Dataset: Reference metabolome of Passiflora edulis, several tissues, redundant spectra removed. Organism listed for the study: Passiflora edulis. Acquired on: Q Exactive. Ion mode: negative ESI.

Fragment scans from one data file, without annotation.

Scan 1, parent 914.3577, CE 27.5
"mz","Abund"
"852.371","227"
"851.362","1000"
"833.354","129"
"753.324","117"
"580.248","110"
"579.244","569"
"334.141","105"
"263.140","731"
"212.071","121"
"202.123","107"
"172.108","84"
"119.049","151"
"116.049","96"
"99.019","288"

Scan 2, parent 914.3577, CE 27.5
"mz","Abund"
"852.360","237"
"851.363","1000"
"649.306","124"
"648.303","667"
"403.194","154"
"308.161","86"
"263.140","120"
"202.051","185"
"176.071","98"
"172.108","92"
"141.066","58"
"133.065","54"
"131.037","171"
"119.049","119"

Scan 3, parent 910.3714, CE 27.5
"mz","Abund"
"367.212","520"
"336.109","410"
"276.088","224"
"230.067","1000"
"203.055","174"
"179.055","213"
"161.045","225"
"147.044","234"
"113.023","167"
"110.024","147"
"101.023","189"
"89.023","257"
"71.013","385"
"68.013","186"

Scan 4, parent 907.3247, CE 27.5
"mz","Abund"
"447.093","48"
"430.086","73"
"429.083","626"
"344.049","76"
"343.046","1000"
"327.051","405"
"325.035","263"
"313.035","48"
"299.056","221"
"298.047","68"
"297.040","348"
"285.040","111"
"163.003","51"
"133.028","104"

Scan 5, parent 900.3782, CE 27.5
"mz","Abund"
"838.388","267"
"837.382","1000"
"403.198","59"
"263.142","104"
"132.057","33"
"131.037","34"
"119.049","74"
"99.019","55"

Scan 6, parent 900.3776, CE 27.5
"mz","Abund"
"838.387","302"
"837.382","1000"
"648.305","81"
"282.113","73"
"244.098","75"
"180.066","366"
"163.039","92"
"153.066","124"
"134.060","89"
"131.036","80"
"119.049","269"
"99.019","87"
"73.040","48"
"72.008","50"

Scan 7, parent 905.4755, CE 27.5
"mz","Abund"
"699.432","305"
"658.424","84"
"657.422","477"
"639.411","319"
"496.372","133"
"495.369","1000"
"494.361","361"
"480.346","106"
"477.358","168"
"179.107","560"
"164.083","130"
"163.076","330"
"162.068","96"
"150.068","780"

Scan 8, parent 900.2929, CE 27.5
"mz","Abund"
"336.108","154"
"327.124","77"
"276.088","222"
"230.067","1000"
"203.055","234"
"161.044","226"
"158.060","89"
"147.044","315"
"113.023","114"
"110.023","206"
"101.023","121"
"85.028","108"
"71.013","245"
"68.013","237"

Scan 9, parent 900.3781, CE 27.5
"mz","Abund"
"838.385","238"
"837.383","1000"
"648.301","71"
"282.114","79"
"244.097","68"
"188.071","40"
"180.066","341"
"172.108","39"
"163.040","70"
"153.066","70"
"134.060","57"
"131.037","40"
"119.049","209"
"99.019","80"

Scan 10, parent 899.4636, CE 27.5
"mz","Abund"
"837.462","61"
"799.442","32"
"795.451","35"
"781.434","76"
"293.212","82"
"241.144","44"
"175.024","1000"
"157.013","80"
"139.003","83"
"115.003","565"
"111.008","50"
"87.007","328"
"83.013","56"
"71.013","162"

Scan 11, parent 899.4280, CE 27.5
"mz","Abund"
"840.410","185"
"839.406","1000"
"677.353","168"
"515.302","101"
"323.098","71"
"161.045","136"
"119.034","69"
"113.023","204"
"101.023","398"
"89.023","159"
"85.028","288"
"83.012","83"
"73.028","189"
"71.013","606"

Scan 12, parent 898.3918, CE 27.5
"mz","Abund"
"629.057","400"
"365.260","419"
"218.960","331"
"211.133","714"
"96.959","581"
"71.013","1000"
